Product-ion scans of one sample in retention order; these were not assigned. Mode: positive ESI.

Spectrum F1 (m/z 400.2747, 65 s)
400.2752 ... 100
115.9327 ... 41
133.9449 ... 41
113.9357 ... 17
353.9496 ... 7
373.9545 ... 7
316.9696 ... 6
355.9529 ... 6
269.9224 ... 6
116.9428 ... 5
250.9549 ... 5
271.9197 ... 5

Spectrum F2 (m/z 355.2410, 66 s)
254.1504 ... 100
240.1351 ... 84
226.1174 ... 61
268.1681 ... 43
212.1013 ... 42
310.2167 ... 36
338.2138 ... 33
198.0864 ... 24
223.1063 ... 24
185.0870 ... 19
195.0724 ... 19
184.0682 ... 18
183.0709 ... 16
209.0894 ... 14
237.1259 ... 10
269.1735 ... 10
197.0901 ... 10
199.1044 ... 10
169.0561 ... 10
225.1072 ... 10
227.1205 ... 10
172.0688 ... 9
186.0836 ... 9
224.1045 ... 9
210.0937 ... 9
171.0698 ... 8
239.1248 ... 8
251.1404 ... 8
241.1385 ... 7
116.0263 ... 7
238.1222 ... 7
213.1120 ... 6
320.2075 ... 6
255.1552 ... 6
170.0608 ... 5
235.1154 ... 5

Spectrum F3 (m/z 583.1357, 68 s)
303.0521 ... 100
116.0259 ... 43
304.0544 ... 14
305.0484 ... 12
186.9903 ... 4

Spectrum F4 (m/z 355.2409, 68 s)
240.1334 ... 100
254.1503 ... 92
226.1176 ... 67
310.2186 ... 65
212.1019 ... 58
338.2159 ... 46
268.1655 ... 43
223.1062 ... 33
198.0844 ... 29
255.1576 ... 21
184.0669 ... 20
183.0720 ... 16
241.1365 ... 14
213.1082 ... 14
269.1685 ... 14
195.0731 ... 13
209.0900 ... 13
169.0544 ... 12
185.0856 ... 12
224.1043 ... 12
225.1119 ... 11
320.2046 ... 11
186.0801 ... 11
311.2191 ... 11
237.1243 ... 11
171.0697 ... 11
199.1042 ... 10
235.1080 ... 10
227.1249 ... 10
116.0251 ... 9
239.1285 ... 9
211.0907 ... 7
238.1300 ... 7
182.0722 ... 5
236.1011 ... 5
172.0650 ... 5

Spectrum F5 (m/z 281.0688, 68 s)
148.0018 ... 100
116.0254 ... 78
87.9904 ... 73
72.0477 ... 6
149.9978 ... 6
118.0225 ... 5
76.9186 ... 4
149.0018 ... 4
104.0243 ... 4
117.0302 ... 4

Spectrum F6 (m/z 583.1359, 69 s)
303.0519 ... 100
116.0259 ... 44
304.0542 ... 13
305.0492 ... 12
186.9906 ... 5

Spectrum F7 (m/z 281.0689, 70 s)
148.0017 ... 100
116.0259 ... 73
87.9905 ... 67
149.9975 ... 8
72.0465 ... 6
100.0460 ... 5
149.0027 ... 4

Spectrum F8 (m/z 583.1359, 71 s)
303.0521 ... 100
116.0259 ... 47
304.0545 ... 13
305.0478 ... 12
87.9908 ... 5

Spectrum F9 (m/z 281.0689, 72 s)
148.0020 ... 100
87.9908 ... 81
116.0261 ... 73
149.9981 ... 11
72.0475 ... 6
100.0476 ... 6
72.0106 ... 4
149.0040 ... 4
88.9928 ... 4

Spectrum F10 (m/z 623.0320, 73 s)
623.0316 ... 100
540.0040 ... 83
477.9861 ... 32
558.0149 ... 28
475.9898 ... 18
393.9637 ... 16
455.9836 ... 15
415.9673 ... 11
413.9716 ... 10
541.0062 ... 10
331.9434 ... 9
351.9526 ... 7
457.9785 ... 6
289.9321 ... 5
353.9466 ... 4

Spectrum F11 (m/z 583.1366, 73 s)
303.0521 ... 100
116.0258 ... 44
304.0538 ... 14
305.0484 ... 14
186.9914 ... 5

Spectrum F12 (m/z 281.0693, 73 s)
148.0011 ... 100
116.0254 ... 70
87.9907 ... 62
100.0461 ... 9
149.9998 ... 8
118.0234 ... 5
89.9852 ... 5
104.0232 ... 4
72.0464 ... 4

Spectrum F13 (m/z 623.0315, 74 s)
623.0312 ... 100
540.0045 ... 86
477.9862 ... 33
558.0156 ... 30
475.9908 ... 18
393.9647 ... 18
455.9837 ... 16
413.9722 ... 12
331.9446 ... 11
415.9668 ... 11
541.0063 ... 10
351.9517 ... 7
289.9314 ... 6
457.9796 ... 5
353.9482 ... 4
269.9241 ... 4

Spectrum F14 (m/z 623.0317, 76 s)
623.0319 ... 100
540.0040 ... 96
477.9851 ... 36
558.0150 ... 29
475.9904 ... 22
393.9640 ... 20
455.9831 ... 19
413.9703 ... 14
415.9661 ... 13
331.9442 ... 12
541.0078 ... 11
351.9522 ... 9
289.9313 ... 8
457.9796 ... 7
269.9235 ... 4
353.9483 ... 4
478.9878 ... 4
125.9657 ... 4
329.9488 ... 4
395.9605 ... 4
287.9358 ... 4

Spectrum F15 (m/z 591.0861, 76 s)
326.9977 ... 100
116.0262 ... 72
328.9963 ... 53
327.9996 ... 11
87.9907 ... 9
297.9586 ... 4
358.9721 ... 4

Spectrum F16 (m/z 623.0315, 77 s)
623.0314 ... 100
540.0042 ... 87
477.9856 ... 34
558.0148 ... 29
393.9641 ... 21
475.9903 ... 21
455.9838 ... 18
413.9713 ... 13
415.9668 ... 12
331.9443 ... 11
541.0067 ... 10
351.9519 ... 8
289.9320 ... 7
457.9796 ... 6
269.9246 ... 4
478.9856 ... 4
291.9276 ... 4
353.9479 ... 4
395.9594 ... 4
125.9653 ... 4
290.9168 ... 4
287.9369 ... 4

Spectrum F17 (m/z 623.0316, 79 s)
623.0314 ... 100
540.0040 ... 92
477.9857 ... 35
558.0157 ... 29
475.9906 ... 19
455.9826 ... 19
393.9637 ... 18
413.9704 ... 14
415.9673 ... 14
541.0060 ... 10
331.9442 ... 10
351.9514 ... 7
457.9795 ... 7
289.9322 ... 6
353.9473 ... 5
373.9570 ... 5
333.9398 ... 4
269.9242 ... 4
478.9844 ... 4
291.9265 ... 4
290.9162 ... 4

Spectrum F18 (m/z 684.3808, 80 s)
248.1135 ... 100
276.1119 ... 94
403.2165 ... 55
164.0857 ... 37
277.1133 ... 23
530.3195 ... 22
404.2182 ... 14
249.1158 ... 13
156.0798 ... 9
531.3239 ... 7
622.0248 ... 5
446.2883 ... 5
405.2246 ... 4

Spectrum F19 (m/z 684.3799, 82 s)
248.1135 ... 100
276.1098 ... 94
403.2158 ... 54
530.3215 ... 29
404.2202 ... 25
164.0852 ... 24
277.1142 ... 19
249.1178 ... 16
446.2975 ... 7
156.0800 ... 6
531.3192 ... 6
622.0254 ... 5

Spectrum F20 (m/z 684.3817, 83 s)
248.1149 ... 100
276.1104 ... 87
403.2157 ... 52
164.0838 ... 22
249.1182 ... 17
530.3195 ... 15
277.1148 ... 15
404.2164 ... 10
622.0251 ... 10
446.2964 ... 6
405.2204 ... 5
283.1863 ... 5
156.0765 ... 5
531.3156 ... 5
224.1485 ... 5
121.0391 ... 4

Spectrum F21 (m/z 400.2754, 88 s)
400.2746 ... 100
115.9322 ... 47
133.9451 ... 16
131.9508 ... 10
247.9167 ... 8
151.9598 ... 6
331.9409 ... 6
374.9550 ... 6
72.9024 ... 5

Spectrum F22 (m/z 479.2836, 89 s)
479.2835 ... 100
343.1914 ... 36
341.2392 ... 9
477.2039 ... 5
476.2102 ... 4
342.2410 ... 4
344.1833 ... 4
301.1728 ... 4

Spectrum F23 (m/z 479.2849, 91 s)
479.2879 ... 100
343.1913 ... 20
476.2121 ... 9
341.2362 ... 8
342.2435 ... 5
477.2170 ... 5

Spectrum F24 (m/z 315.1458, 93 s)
116.0257 ... 100
179.9768 ... 78
87.9902 ... 29
181.9724 ... 10
117.0268 ... 6
180.9778 ... 5
151.0538 ... 5
315.1439 ... 5

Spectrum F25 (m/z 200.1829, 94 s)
200.1822 ... 100
88.0451 ... 18
102.0620 ... 14
116.0815 ... 7
144.1122 ... 6
72.0106 ... 5
130.0967 ... 5
158.9469 ... 4
176.9605 ... 3
115.9527 ... 3
95.0573 ... 3
106.9642 ... 3
81.0363 ... 3

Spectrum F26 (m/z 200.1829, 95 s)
200.1825 ... 100
88.0456 ... 17
102.0618 ... 14
149.9616 ... 5
116.0804 ... 4
194.9729 ... 4
109.0729 ... 3
144.1128 ... 3
69.0352 ... 3
74.0260 ... 2
95.0556 ... 2
131.9512 ... 2
140.9364 ... 2
71.0153 ... 2
176.9630 ... 2

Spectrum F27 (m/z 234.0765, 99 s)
234.0760 ... 100
206.0790 ... 60
205.0698 ... 12
178.0587 ... 11
179.0646 ... 10
204.0627 ... 8
131.0252 ... 8
217.0713 ... 8
165.0485 ... 7
207.0804 ... 6
128.0245 ... 5
191.0561 ... 4
216.0640 ... 4
232.0615 ... 4
180.0629 ... 4
103.0260 ... 4
146.0341 ... 3

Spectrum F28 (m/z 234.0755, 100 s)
234.0755 ... 100
206.0790 ... 67
204.0629 ... 19
178.0575 ... 16
217.0715 ... 15
205.0704 ... 14
207.0818 ... 14
179.0636 ... 12
131.0227 ... 7
103.0259 ... 5
180.0646 ... 5
232.0645 ... 5
128.0254 ... 5
165.0477 ... 5
216.0637 ... 4
121.0402 ... 4
131.0585 ... 4

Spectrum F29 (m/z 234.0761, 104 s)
234.0762 ... 100
206.0793 ... 77
207.0825 ... 13
204.0637 ... 12
180.0618 ... 11
178.0560 ... 11
205.0738 ... 8
128.0252 ... 7
131.0230 ... 6
121.0385 ... 6
165.0476 ... 6
179.0635 ... 6
217.0746 ... 6
219.0539 ... 6
189.0469 ... 3

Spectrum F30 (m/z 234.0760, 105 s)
234.0756 ... 100
206.0780 ... 63
178.0565 ... 15
179.0649 ... 13
217.0710 ... 11
103.0246 ... 11
128.0244 ... 10
207.0854 ... 10
205.0703 ... 8
204.0625 ... 8
107.9025 ... 6
180.0671 ... 5
121.0390 ... 4
130.9782 ... 4
216.0628 ... 4
218.0764 ... 4
191.0558 ... 4
189.0493 ... 4
165.0490 ... 3

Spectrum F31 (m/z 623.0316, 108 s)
623.0315 ... 100
540.0043 ... 88
477.9859 ... 38
558.0159 ... 27
393.9641 ... 21
475.9903 ... 20
455.9841 ... 17
413.9717 ... 14
415.9664 ... 13
331.9443 ... 12
541.0071 ... 11
351.9514 ... 9
289.9313 ... 7
457.9788 ... 6
373.9566 ... 5
291.9266 ... 5
353.9476 ... 4
290.9157 ... 4
329.9485 ... 4
269.9250 ... 4
333.9400 ... 4
125.9667 ... 4
311.9366 ... 4
478.9823 ... 4

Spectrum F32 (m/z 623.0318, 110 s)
623.0316 ... 100
540.0043 ... 82
477.9853 ... 31
558.0156 ... 26
475.9897 ... 19
393.9637 ... 19
455.9830 ... 17
415.9672 ... 12
413.9717 ... 11
331.9441 ... 10
541.0070 ... 10
351.9519 ... 7
289.9319 ... 6
457.9788 ... 6
269.9236 ... 4
287.9361 ... 4
478.9814 ... 3

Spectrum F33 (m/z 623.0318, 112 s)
623.0316 ... 100
540.0045 ... 86
477.9854 ... 36
558.0150 ... 29
393.9645 ... 20
475.9902 ... 19
455.9832 ... 17
413.9703 ... 12
415.9667 ... 12
331.9447 ... 10
541.0076 ... 10
351.9508 ... 7
289.9315 ... 6
457.9797 ... 6
269.9235 ... 4
125.9657 ... 4
290.9159 ... 4
395.9605 ... 4
353.9456 ... 4
373.9561 ... 4
478.9843 ... 4

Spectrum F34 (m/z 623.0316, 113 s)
623.0323 ... 100
540.0042 ... 91
477.9854 ... 37
558.0151 ... 28
393.9641 ... 21
475.9906 ... 21
455.9830 ... 18
413.9701 ... 13
415.9672 ... 13
331.9448 ... 11
541.0069 ... 10
351.9523 ... 7
289.9321 ... 7
457.9799 ... 5
287.9357 ... 5
269.9243 ... 4
353.9466 ... 4
395.9604 ... 4
125.9658 ... 4
291.9272 ... 4
373.9570 ... 4
478.9859 ... 4

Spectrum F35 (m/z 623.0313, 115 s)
623.0311 ... 100
540.0041 ... 91
477.9860 ... 35
558.0152 ... 28
393.9644 ... 22
475.9901 ... 21
455.9843 ... 18
413.9713 ... 14
415.9659 ... 13
331.9453 ... 12
541.0055 ... 10
351.9518 ... 8
289.9316 ... 7
457.9792 ... 7
290.9168 ... 4
269.9243 ... 4
291.9272 ... 4
353.9476 ... 4
329.9489 ... 4
287.9361 ... 4

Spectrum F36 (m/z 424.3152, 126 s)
424.3167 ... 100
353.2251 ... 9
148.9903 ... 9
130.9795 ... 8
331.2091 ... 7
365.1860 ... 6
114.1020 ... 6
354.2222 ... 5

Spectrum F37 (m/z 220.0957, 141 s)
143.0493 ... 100
128.0368 ... 74
220.0952 ... 63
115.0269 ... 46
92.0192 ... 32
142.0405 ... 19
205.0705 ... 13
204.0628 ... 12
218.0801 ... 9
202.0599 ... 9
203.0661 ... 7
144.0524 ... 7
129.0399 ... 6
217.0712 ... 6
116.0310 ... 4

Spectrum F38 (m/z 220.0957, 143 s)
143.0494 ... 100
128.0367 ... 85
220.0954 ... 63
115.0271 ... 49
92.0193 ... 36
142.0414 ... 26
204.0647 ... 12
205.0697 ... 10
203.0667 ... 9
144.0528 ... 9
202.0600 ... 9
218.0806 ... 7
129.0403 ... 7
116.0324 ... 7
93.0256 ... 6
217.0724 ... 5
65.0041 ... 5

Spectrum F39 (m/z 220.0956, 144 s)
143.0494 ... 100
128.0365 ... 82
220.0956 ... 61
115.0272 ... 47
92.0191 ... 37
142.0413 ... 24
204.0642 ... 13
205.0711 ... 12
218.0798 ... 10
203.0670 ... 10
202.0597 ... 9
144.0522 ... 8
129.0407 ... 8
116.0319 ... 6
93.0256 ... 5

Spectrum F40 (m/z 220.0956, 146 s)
143.0493 ... 100
128.0365 ... 75
220.0953 ... 59
115.0272 ... 47
92.0192 ... 37
142.0410 ... 21
204.0636 ... 14
205.0704 ... 11
144.0530 ... 10
218.0803 ... 9
202.0597 ... 9
203.0673 ... 7
116.0322 ... 6
93.0264 ... 5
129.0393 ... 5
217.0710 ... 5

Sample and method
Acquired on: impact HD
Run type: pooled QC
Title: Moorena bouillonii extracts
Tags: Cyanobacterium, Moorena bouillonii
